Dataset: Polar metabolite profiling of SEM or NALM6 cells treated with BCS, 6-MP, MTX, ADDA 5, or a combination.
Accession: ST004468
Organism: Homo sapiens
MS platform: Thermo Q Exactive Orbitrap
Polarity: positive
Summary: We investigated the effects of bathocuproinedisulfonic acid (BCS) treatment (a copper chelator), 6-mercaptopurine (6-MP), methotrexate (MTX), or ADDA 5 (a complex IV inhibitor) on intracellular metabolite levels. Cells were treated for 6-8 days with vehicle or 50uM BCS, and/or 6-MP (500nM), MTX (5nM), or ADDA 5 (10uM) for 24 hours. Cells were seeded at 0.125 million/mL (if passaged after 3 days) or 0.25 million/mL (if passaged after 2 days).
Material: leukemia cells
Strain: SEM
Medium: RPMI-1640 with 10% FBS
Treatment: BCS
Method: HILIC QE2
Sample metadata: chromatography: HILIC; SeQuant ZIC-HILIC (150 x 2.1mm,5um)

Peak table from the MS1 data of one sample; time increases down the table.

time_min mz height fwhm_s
8.22 417.114 2.7e5 58
8.22 269.077 2.7e5 22
8.22 415.097 1.8e5 24
8.22 363.103 1.8e5 12
8.22 152.017 1.7e5 10
8.22 359.039 1.5e5 19
8.22 135.055 1.5e5 43
8.22 168.042 1.4e5 7
8.22 88.022 1.4e5 25
8.24 86.079 1.3e6 12
8.24 97.076 9.6e5 9
8.24 119.082 8.5e5 18
8.24 99.092 5.8e5 12
8.24 130.098 5.8e5 13
8.24 109.076 3.9e5 15
8.24 89.071 3.5e5 18
8.24 124.093 3.0e5 30
8.24 111.079 1.4e5 16
8.24 169.145 1.3e5 12
8.27 214.071 1.2e6 25
8.27 438.100 9.0e5 6
8.27 344.090 8.5e5 9
8.27 160.061 8.5e5 7
8.27 271.092 7.3e5 10
8.27 173.021 6.8e5 6
8.27 216.050 6.7e5 10
8.27 109.040 6.1e5 9
8.27 296.097 5.7e5 9
8.27 169.061 5.7e5 9
8.27 98.984 4.8e5 6
8.27 227.103 4.2e5 9
8.27 262.103 4.1e5 9
8.27 325.008 4.0e5 6
8.27 324.016 4.0e5 6
8.27 292.114 3.9e5 27
8.27 171.040 3.9e5 7
8.27 300.994 3.5e5 6
8.27 185.065 3.4e5 12
8.27 272.088 3.4e5 35
8.27 88.039 2.8e5 16
8.27 185.047 2.7e5 10
8.27 264.108 2.5e5 22
8.27 237.108 2.4e5 18
8.27 185.045 2.2e5 12
8.27 135.080 2.2e5 16
8.27 390.114 2.1e5 13
8.27 572.118 1.8e5 27
8.27 334.113 1.8e5 22
8.27 194.118 1.7e5 19
8.27 244.093 1.7e5 34
8.27 246.097 1.5e5 30
8.27 215.055 1.4e5 21
8.29 125.084 1.1e6 24
8.29 85.040 8.8e5 13
8.29 149.082 8.4e5 9
8.29 100.063 7.0e5 21
8.29 123.079 6.9e5 13
8.29 305.001 6.3e5 4
8.29 139.074 5.0e5 12
8.29 111.067 4.6e5 18
8.29 151.050 4.1e5 16
8.29 97.064 3.4e5 18
8.29 72.068 2.7e5 16
8.29 244.081 2.5e5 46
8.29 165.066 1.9e5 34
8.29 82.053 1.5e5 21
8.29 315.118 1.4e5 10
8.32 81.045 1.4e6 12
8.32 163.098 1.3e6 12
8.32 99.068 3.5e5 13
8.32 167.129 2.2e5 21
8.32 149.095 1.5e5 16
8.34 79.021 4.7e5 47
8.37 143.045 8.8e5 10
8.37 305.098 8.3e5 25
8.37 199.072 7.7e5 7
8.37 234.097 7.1e5 34
8.37 319.124 5.1e5 10
8.37 430.091 4.7e5 34
8.37 303.049 4.6e5 9
8.37 181.061 4.3e5 16
8.37 192.041 3.5e5 9
8.37 177.051 3.1e5 10
8.37 192.059 3.1e5 21
8.37 125.035 2.9e5 7
8.37 663.453 2.7e5 15
8.37 163.050 2.1e5 16
8.37 231.050 2.0e5 15
8.37 327.102 2.0e5 7
8.37 761.586 1.8e5 12
8.37 321.129 1.5e5 19
8.37 166.061 1.4e5 16
8.39 236.076 1.3e6 25
8.39 666.132 1.1e6 9
8.39 315.080 6.0e5 24
8.39 333.093 4.5e5 19
8.39 359.108 4.3e5 19
8.39 304.113 4.3e5 25
8.39 354.083 3.8e5 7
8.39 463.119 3.6e5 16
8.39 285.071 3.3e5 27
8.39 298.094 3.3e5 9
8.39 373.124 3.0e5 19
8.39 326.089 2.7e5 10
8.39 241.082 2.4e5 13
8.39 472.110 2.1e5 7
8.39 361.087 1.7e5 16
8.39 331.044 1.6e5 12
8.42 74.096 1.3e6 13
8.42 100.112 7.3e5 24
8.42 180.087 3.0e5 28
8.42 337.087 2.0e5 21
8.42 103.039 1.8e5 25
8.42 132.102 1.5e5 25
8.42 178.035 1.4e5 7
8.42 186.087 1.4e5 9
8.44 359.071 1.2e6 13
8.44 84.044 1.1e6 18
8.44 190.071 9.8e5 16
8.44 88.076 8.9e5 33
8.44 216.087 6.6e5 24
8.44 223.092 4.0e5 22
8.44 112.039 3.0e5 38
8.44 408.133 2.5e5 21
8.44 381.053 2.3e5 16
8.44 195.061 2.2e5 13
8.44 232.093 2.2e5 35
8.44 275.135 2.0e5 12
8.44 282.118 1.8e5 9
8.44 322.106 1.7e5 10
8.44 247.140 1.6e5 9
8.44 178.123 1.5e5 24
8.44 115.039 1.3e5 22
8.46 263.076 1.2e6 24
8.46 277.103 9.5e5 24
8.46 261.072 7.5e5 16
8.46 140.034 6.5e5 32
8.46 239.066 5.2e5 24
8.46 332.061 3.3e5 13
8.46 357.081 3.1e5 15
8.46 380.118 2.9e5 27
8.46 410.083 2.7e5 13
8.46 160.024 2.0e5 7
8.46 245.113 1.8e5 18
8.46 284.097 1.6e5 21
8.46 445.109 1.3e5 13
8.51 265.103 5.5e5 25
8.51 563.111 5.1e5 15
8.51 397.074 4.7e5 18
8.51 270.061 3.4e5 12
8.51 349.076 2.6e5 13
8.51 124.039 2.5e5 30
8.51 138.019 2.4e5 19
8.51 214.082 2.2e5 25
8.51 349.087 2.0e5 22
8.51 361.124 1.8e5 74
8.51 282.082 1.6e5 24
8.51 163.071 1.4e5 13
8.51 339.103 1.4e5 34
8.51 306.263 1.4e5 24
8.51 110.024 1.3e5 18
8.54 166.071 1.5e6 12
8.54 214.032 1.4e6 15
8.54 173.056 1.4e6 16
8.54 156.029 1.3e6 24
8.54 220.082 1.2e6 19
8.54 208.082 1.2e6 25
8.54 171.113 1.2e6 24
8.54 164.055 1.1e6 10
8.54 231.097 1.1e6 27
8.54 130.050 1.0e6 18
8.54 264.071 9.6e5 18
8.54 202.071 8.8e5 24
8.54 146.045 8.7e5 21
8.54 142.050 8.3e5 22
8.54 246.061 7.1e5 16
8.54 260.076 6.8e5 24
8.54 288.070 6.4e5 22
8.54 135.102 5.8e5 28
8.54 258.061 5.7e5 24
8.54 166.090 5.2e5 24
8.54 162.040 4.7e5 21
8.54 337.031 4.6e5 12
8.54 227.066 4.6e5 32
8.54 218.066 4.4e5 30
8.54 273.071 4.1e5 25
8.54 176.055 4.1e5 22
8.54 144.982 3.2e5 18
8.54 192.042 3.2e5 18
8.54 234.061 3.1e5 31
8.54 320.097 3.0e5 43
8.54 186.040 3.0e5 22
8.54 346.124 2.9e5 12
8.54 407.021 2.6e5 27
8.54 401.214 2.5e5 19
8.54 147.040 2.4e5 7
8.54 291.051 2.4e5 13
8.54 243.061 2.3e5 21
8.54 234.077 2.3e5 15
8.54 100.039 2.2e5 22
8.54 228.062 2.2e5 7
8.54 211.071 2.1e5 30
8.54 246.001 2.0e5 16
8.54 359.059 1.4e5 12
8.54 215.055 1.4e5 19
8.56 150.076 1.5e6 21
8.56 248.076 1.0e6 24
8.56 143.056 7.3e5 10
8.56 316.064 5.9e5 15
8.56 183.077 5.6e5 19
8.56 129.018 5.0e5 13
8.56 291.068 4.6e5 13
8.56 289.054 4.1e5 35
8.56 147.077 4.1e5 27
8.56 118.050 3.8e5 10
8.56 314.084 3.8e5 18
8.56 372.140 3.6e5 21
8.56 181.038 3.0e5 13
8.56 286.055 2.9e5 28
8.56 346.057 2.7e5 9
8.56 345.043 2.7e5 18
8.56 196.073 2.7e5 21
8.56 319.020 2.6e5 13
8.56 354.103 2.1e5 24
8.56 297.069 2.0e5 13
8.56 285.058 1.8e5 9
8.59 464.084 3.3e5 7
8.59 401.069 3.3e5 12
8.59 469.039 2.4e5 7
8.59 364.068 1.6e5 9
8.61 456.071 1.8e5 7
8.64 332.095 1.5e6 9
8.64 278.087 1.5e6 24
8.64 446.053 1.4e6 10
8.64 266.087 1.3e6 19
8.64 104.071 1.2e6 30
8.64 444.056 1.2e6 10
8.64 206.066 1.2e6 12
8.64 245.065 8.8e5 24
8.64 448.050 8.3e5 7
8.64 318.081 8.0e5 18
8.64 175.072 7.3e5 18
8.64 499.056 7.1e5 10
8.64 347.058 6.6e5 15
8.64 306.081 6.5e5 21
8.64 344.108 5.8e5 13
8.64 415.080 5.6e5 33
8.64 497.060 5.5e5 7
8.64 221.113 5.1e5 34
8.64 239.139 4.9e5 34
8.64 213.087 4.2e5 25
8.64 344.058 3.8e5 30
8.64 287.044 3.6e5 9
8.64 392.118 3.4e5 28
8.64 338.341 3.1e5 18
8.64 182.045 3.1e5 18
8.64 375.091 3.1e5 24
8.64 340.077 3.0e5 7
8.64 334.076 2.9e5 18
8.64 352.087 2.9e5 24
8.64 228.050 2.8e5 21
8.64 403.098 2.8e5 22
8.64 301.053 2.4e5 15
8.64 503.051 2.4e5 6
8.64 72.044 2.4e5 25
8.64 260.087 2.3e5 12
8.64 406.133 2.3e5 7
8.64 167.034 2.3e5 59
8.64 240.050 2.2e5 38
8.64 369.023 2.2e5 6
8.64 362.108 2.2e5 40
8.64 139.003 2.2e5 9
8.64 274.055 2.0e5 15
8.64 113.023 2.0e5 15
8.64 127.039 2.0e5 24
8.64 350.108 1.8e5 37
8.64 139.039 1.7e5 9
8.64 761.586 1.5e5 9
8.64 379.087 1.5e5 13
8.66 501.054 5.5e5 7
8.66 366.132 4.4e5 9
8.66 283.050 3.7e5 7
8.66 328.113 2.2e5 12
8.66 365.118 1.8e5 30
8.69 274.092 1.6e6 9
8.69 268.102 1.3e6 15
8.69 709.072 1.3e6 10
8.69 310.113 1.3e6 7
8.69 717.060 1.3e6 10
8.69 206.102 1.2e6 24
8.69 114.055 1.2e6 7
8.69 336.053 1.2e6 9
8.69 256.045 1.1e6 24
8.69 143.045 1.1e6 6
8.69 177.044 1.0e6 13
8.69 349.124 1.0e6 10
8.69 209.077 1.0e6 16
8.69 179.041 9.7e5 12
8.69 292.102 9.6e5 13
8.69 210.061 8.9e5 16
8.69 245.077 8.6e5 13
8.69 342.044 8.3e5 9
8.69 170.045 8.2e5 6
8.69 128.034 7.7e5 19
8.69 719.057 6.4e5 7
8.69 391.052 6.4e5 7
8.69 149.035 6.1e5 7
8.69 285.046 6.0e5 10
8.69 225.072 5.6e5 16
8.69 307.066 5.6e5 9
8.69 204.064 5.3e5 6
8.69 184.024 4.7e5 13
8.69 144.029 4.1e5 10
8.69 111.008 4.0e5 12
8.69 189.051 3.9e5 21
8.69 158.045 3.9e5 34
8.69 157.013 3.7e5 12
8.69 261.060 3.5e5 18
8.69 332.146 3.5e5 13
8.69 243.049 3.3e5 21
8.69 335.108 3.3e5 32
8.69 707.074 3.2e5 7
8.69 292.066 3.1e5 25
8.69 205.082 2.8e5 24
8.69 323.108 2.8e5 25
8.69 302.098 2.8e5 25
8.69 179.045 2.8e5 7
8.69 194.085 2.6e5 18
8.69 141.029 2.6e5 13
8.69 342.102 2.6e5 10
8.69 277.199 2.5e5 15
8.69 106.086 2.5e5 25
8.69 300.070 2.4e5 41
8.69 207.061 2.4e5 15
8.69 143.034 2.3e5 18
8.69 155.034 2.2e5 18
8.69 303.118 2.2e5 40
8.69 285.094 2.2e5 46
8.69 351.102 2.0e5 10
8.69 145.050 1.8e5 18
8.69 256.263 1.7e5 18
8.69 276.079 1.7e5 15
8.69 119.090 1.7e5 28
8.69 329.097 1.7e5 25
8.69 173.045 1.5e5 13
8.69 135.055 1.3e5 30
8.71 412.117 7.5e5 6
8.71 111.019 7.0e5 9
8.71 204.050 6.3e5 9
8.71 133.063 5.1e5 12
8.71 396.113 3.8e5 12
8.71 280.102 3.8e5 43
8.71 154.050 3.4e5 78
8.71 375.198 3.3e5 10
8.71 85.040 3.3e5 19
8.71 301.103 3.3e5 28
8.71 124.073 3.3e5 12
8.71 405.113 3.1e5 15
8.71 146.165 3.0e5 28
8.71 176.092 2.9e5 13
8.71 310.124 2.8e5 15
8.71 378.103 2.7e5 30
8.71 197.045 2.6e5 21
8.71 151.050 2.0e5 19
8.71 321.129 1.9e5 9
8.71 363.102 1.5e5 13
8.76 255.059 7.5e5 15
8.76 322.124 6.6e5 13
8.76 259.107 5.4e5 13
8.76 244.190 3.0e5 9
8.76 180.113 2.0e5 22
8.76 190.050 1.7e5 30
8.76 284.106 1.3e5 13
8.78 133.080 7.3e5 16
8.78 125.000 7.2e5 7
8.78 135.096 4.1e5 10
8.78 399.250 2.4e5 16
8.78 663.453 2.2e5 37
8.78 460.203 2.2e5 24
8.78 377.166 1.9e5 16
8.78 380.167 1.7e5 13
8.78 244.093 1.5e5 10
8.78 227.183 1.5e5 34
8.78 221.077 1.4e5 12
8.83 395.015 3.0e5 22
8.83 86.096 2.7e5 12
8.83 151.087 2.2e5 10
8.83 424.145 1.8e5 7
8.86 184.073 1.5e6 10
8.86 280.092 1.2e6 6
8.86 293.086 9.5e5 6
8.86 296.097 9.5e5 6
8.86 355.068 9.2e5 6
8.86 390.060 8.7e5 6
8.86 319.063 8.5e5 7
8.86 88.076 6.7e5 7
8.86 443.168 6.7e5 13
8.86 159.076 6.6e5 12
8.86 228.196 6.1e5 10
8.86 113.035 5.7e5 6
